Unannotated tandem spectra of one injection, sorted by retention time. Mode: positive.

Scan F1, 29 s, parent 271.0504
[100.9709(6)  108.9998(7)  110.9757(7)  111.0119(38)  111.0560(6)  112.0170(5)  125.0721(8)  127.0067(10)  127.0414(5)  129.0241(57)  145.0167(6)  147.0352(26)  153.1019(5)  155.0023(100)  158.9747(5)  173.0135(87)  174.0152(5)  191.0220(21)  251.1381(6)]

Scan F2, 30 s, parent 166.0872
[77.0398(3)  79.0566(3)  84.9605(4)  91.0555(8)  93.0715(3)  103.0556(64)  104.0583(7)  105.0467(5)  119.0775(4)  120.0820(100)  121.0855(11)  150.0974(3)]

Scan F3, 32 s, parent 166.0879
[77.0412(7)  79.0555(5)  84.9576(3)  91.0563(9)  93.0710(7)  102.0466(2)  103.0556(100)  104.0598(5)  105.0469(3)  118.0680(3)  120.0823(100)  121.0840(12)]

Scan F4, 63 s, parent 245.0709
[84.9621(12)  108.9970(22)  115.0086(12)  123.0139(21)  127.0079(14)  129.0235(15)  137.0282(27)  141.0230(33)  145.0155(14)  147.0342(11)  155.0402(34)  156.0429(6)  159.0336(9)  171.0857(28)  173.0508(22)  177.0468(8)  180.0941(10)  181.0538(100)  191.0611(9)  199.0650(98)  200.0708(12)  217.0757(48)]

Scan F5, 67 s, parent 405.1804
[141.0228(3)  147.0352(2)  181.0547(44)  182.0566(3)  183.1004(3)  199.0649(90)  200.0693(9)  201.0699(3)  217.0759(60)  218.0827(4)  227.0603(24)  228.0658(3)  235.0847(11)  236.0902(3)  245.0704(100)  246.0749(11)  247.0674(3)  263.0809(18)  341.1635(5)  359.1728(2)]

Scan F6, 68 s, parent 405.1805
[125.0947(3)  129.0204(3)  141.0223(3)  147.0376(3)  155.0045(3)  181.0552(48)  182.0602(5)  183.1007(4)  199.0659(72)  200.0657(10)  201.0721(3)  217.0762(66)  218.0817(7)  227.0599(30)  235.0879(10)  245.0703(100)  246.0760(6)  263.0822(15)  323.1549(5)  341.1610(4)]

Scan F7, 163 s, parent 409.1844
[163.0768(2)  181.0561(2)  197.1179(3)  205.0205(2)  209.0787(4)  223.0082(3)  225.0477(4)  241.0112(2)  241.0380(3)  241.1451(2)  243.0537(3)  251.1265(5)  261.0658(4)  265.1192(2)  391.1944(14)  392.1989(3)  407.1849(2)  409.1847(100)]

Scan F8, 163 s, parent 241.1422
[102.9959(5)  105.0328(14)  121.0765(6)  124.0772(5)  127.0591(5)  153.1023(5)  181.0505(5)  221.1679(10)  241.1413(100)]

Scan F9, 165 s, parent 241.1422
[74.9315(5)  93.0725(7)  105.0359(18)  105.0702(5)  109.0666(4)  110.9760(6)  111.0330(5)  126.0561(100)  127.0588(4)  135.0909(9)  181.0537(7)  192.1372(6)  217.0740(9)  221.1663(9)  239.1256(4)  241.1442(19)]

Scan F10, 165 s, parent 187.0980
[67.0559(5)  79.0583(14)  80.0613(9)  81.0718(39)  91.0562(5)  93.0712(12)  95.0877(100)  96.0922(8)  97.0659(5)  105.0425(9)  105.0708(32)  115.0571(6)  123.0810(62)  124.0858(12)  125.0598(6)]

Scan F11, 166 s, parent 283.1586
[107.0883(2)  108.0679(2)  122.0962(2)  143.0871(2)  177.1398(100)  178.1423(12)  191.1552(6)  205.1351(19)  219.1503(20)  220.1544(3)  223.0045(2)  223.1448(32)  224.1473(6)  237.1646(3)  247.1454(98)  248.1486(12)  265.1546(45)  266.1557(6)  281.1380(8)]

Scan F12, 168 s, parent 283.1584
[125.0616(10)  167.0826(10)  177.1400(100)  178.1432(11)  191.1534(25)  197.0500(6)  205.1333(13)  219.1522(12)  223.1421(14)  225.1096(6)  235.1527(7)  237.1613(16)  247.1448(73)  248.1467(19)  265.1504(64)  265.1927(7)  266.1527(9)  281.1371(52)  281.1863(8)]

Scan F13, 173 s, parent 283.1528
[95.0603(1)  121.0813(1)  123.0816(1)  135.0573(1)  153.1404(2)  165.0897(2)  177.1419(1)  181.0590(1)  191.1060(1)  207.1081(1)  217.1385(2)  221.1703(1)  245.1290(4)  247.1355(1)  263.1386(2)  263.1804(1)  265.1424(38)  265.1882(2)  266.1465(6)  267.1454(2)  281.1356(10)  283.1525(100)]

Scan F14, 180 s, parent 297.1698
[107.0518(4)  137.0233(5)  170.0782(4)  177.0462(5)  177.1418(4)  183.0773(4)  187.0089(6)  191.1552(22)  192.1560(7)  197.0831(4)  202.1091(5)  203.0603(6)  219.1512(12)  233.1660(4)  235.1486(5)  237.1616(24)  261.1593(24)  279.1698(31)  280.1629(6)  295.1521(8)  297.1694(100)]

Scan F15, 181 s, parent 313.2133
[105.0347(30)  149.0617(67)  165.1039(5)  177.1400(53)  178.1454(9)  191.1535(6)  203.1536(5)  219.1511(35)  220.1568(6)  221.1656(12)  223.1444(12)  231.1499(6)  237.1625(22)  249.1612(100)  250.1656(16)  267.1725(39)  268.1774(11)  277.1920(5)  295.2079(8)  311.1578(6)  311.1941(8)  313.2132(52)]

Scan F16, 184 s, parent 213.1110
[82.0672(3)  95.0621(11)  105.0352(5)  108.0666(3)  109.0771(2)  111.1066(7)  139.0056(5)  149.0582(3)  151.0093(3)  151.1239(100)  152.1273(13)  157.0168(3)  165.1388(9)  175.0277(3)  177.0182(2)  187.0283(3)  193.0391(3)  193.1353(28)  194.1392(6)  195.0338(6)  211.1437(6)]

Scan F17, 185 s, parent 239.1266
[95.0616(5)  105.0350(14)  108.0728(4)  109.0777(8)  110.0844(18)  123.0898(8)  128.0671(4)  131.0020(3)  133.1033(6)  149.1084(4)  193.1718(12)  194.1728(3)  221.1190(4)  221.1661(100)  222.1708(14)  239.1281(27)]

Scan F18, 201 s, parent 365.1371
[137.0609(26)  148.0770(14)  167.0716(15)  177.0575(13)  191.0688(14)  243.0960(14)  291.1570(18)  349.1978(100)  351.2148(19)  363.1835(31)  365.1382(41)]

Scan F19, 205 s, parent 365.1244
[131.0487(7)  137.0606(75)  138.0646(12)  145.0689(8)  151.0753(7)  158.9940(9)  160.0749(6)  160.9934(8)  163.0771(18)  178.0848(8)  179.1171(10)  189.0474(6)  197.0150(9)  242.1398(12)  277.0699(8)  331.1909(8)  349.2025(18)  350.2057(7)  351.2122(9)  363.1407(10)  363.1925(9)  365.1213(100)]

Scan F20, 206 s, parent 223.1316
[79.0565(5)  81.0710(11)  95.0864(6)  99.0464(5)  105.0339(16)  107.0863(7)  109.1022(10)  123.0828(14)  133.0594(9)  142.0656(9)  149.0602(5)  151.0715(5)  151.1112(9)  160.0754(6)  160.9919(14)  165.1400(22)  167.0380(10)  179.0017(5)  179.0380(6)  185.0494(8)  203.0601(8)  223.1315(100)]

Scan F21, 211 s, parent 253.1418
[95.0877(8)  97.0646(5)  110.9772(5)  114.0677(7)  119.0877(6)  133.1047(6)  135.0916(6)  139.1222(13)  167.1194(30)  181.1341(14)  185.0492(6)  199.0673(5)  207.1010(15)  207.1843(21)  209.1298(6)  209.1662(5)  211.0638(6)  229.0839(5)  235.1314(12)  235.1800(36)  251.1238(8)  253.1415(100)]

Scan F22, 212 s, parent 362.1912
[107.0875(17)  121.0886(15)  147.0483(12)  163.0775(12)  167.0702(17)  171.1031(13)  181.0508(14)  195.1008(15)  209.0493(14)  227.0632(23)  227.1040(13)  242.1389(18)  245.0693(13)  267.0640(12)  342.1686(31)  345.1772(14)  347.1793(13)  360.1551(13)  360.1800(19)  362.1920(100)]

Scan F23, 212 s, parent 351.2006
[89.0631(47)  133.0855(20)  136.0770(22)  138.0927(20)  147.0861(30)  151.0729(20)  164.0766(21)  167.0744(19)  175.0945(18)  180.1014(26)  207.1087(19)  223.0966(18)  227.0610(37)  245.0692(29)  251.1284(16)  289.1933(27)  333.1468(20)  333.1815(28)  334.2095(22)  335.1495(18)  337.2129(16)  349.1629(100)]

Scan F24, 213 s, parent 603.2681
[227.0599(32)  228.0639(3)  245.0705(40)  246.0742(4)  263.0811(29)  264.0844(3)  415.1642(100)  416.1677(20)  417.1689(4)  433.1750(3)]

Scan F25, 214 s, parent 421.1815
[125.0980(3)  167.0713(25)  173.0606(5)  187.0734(3)  205.0848(3)  211.0936(3)  215.0667(7)  217.0876(3)  231.0512(4)  231.0808(4)  233.0762(100)  234.0801(8)  235.1296(4)  249.0951(4)  251.0880(11)  337.1606(8)  339.1784(5)  355.1708(6)  365.1545(3)  383.1652(35)  384.1683(6)  401.1745(3)]

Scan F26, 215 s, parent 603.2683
[181.0502(57)  182.0550(9)  233.0771(8)  245.0701(12)  255.0866(24)  263.0820(12)  267.1561(10)  268.0968(8)  305.1367(12)  307.1512(100)  308.1574(12)  319.1551(12)  323.1483(9)  337.1040(11)  365.1362(8)  365.2028(7)  395.2054(21)  415.1659(13)  416.1685(9)  498.7025(8)  601.2562(8)  601.3199(15)]

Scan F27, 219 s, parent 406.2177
[89.0638(3)  105.0338(2)  139.0779(2)  145.0172(2)  151.0361(2)  177.1141(3)  233.0673(2)  233.1190(2)  295.1518(2)  369.0656(4)  387.2281(2)  389.1926(3)  391.2075(5)  403.2188(4)  403.7083(3)  404.2054(2)  406.2177(100)]

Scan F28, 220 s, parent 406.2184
[149.0627(10)  179.0021(8)  181.0514(13)  225.1471(7)  233.0896(8)  258.0519(8)  258.0900(9)  301.0768(11)  387.1772(10)  389.1994(13)  389.2418(9)  391.2115(24)  404.1960(9)  406.2150(100)]

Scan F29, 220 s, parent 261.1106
[97.0671(16)  98.9778(11)  99.0826(12)  107.0501(16)  108.0542(9)  111.0671(8)  121.0662(8)  132.0816(100)  133.0974(11)  134.1012(8)  146.0989(56)  147.1044(35)  162.0889(8)  163.0427(10)  244.1711(24)]

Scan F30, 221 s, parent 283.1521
[133.0634(5)  137.0709(14)  138.0800(4)  151.0865(7)  161.0951(5)  165.1384(6)  175.0800(5)  179.1557(5)  191.1531(7)  195.1488(9)  207.1450(9)  207.1907(9)  219.1499(5)  221.0639(7)  229.1239(5)  237.1977(14)  249.1590(5)  249.1977(10)  267.2081(24)  281.1379(8)  281.1724(16)  283.1526(100)]

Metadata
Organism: Homo sapiens
Instrument: maXis
This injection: treatment: before probiotic supplement; material: rectal swab; clinical group: pregnant; method: C18 RP-UHPLC, positive, Bruker maXis Impact
Data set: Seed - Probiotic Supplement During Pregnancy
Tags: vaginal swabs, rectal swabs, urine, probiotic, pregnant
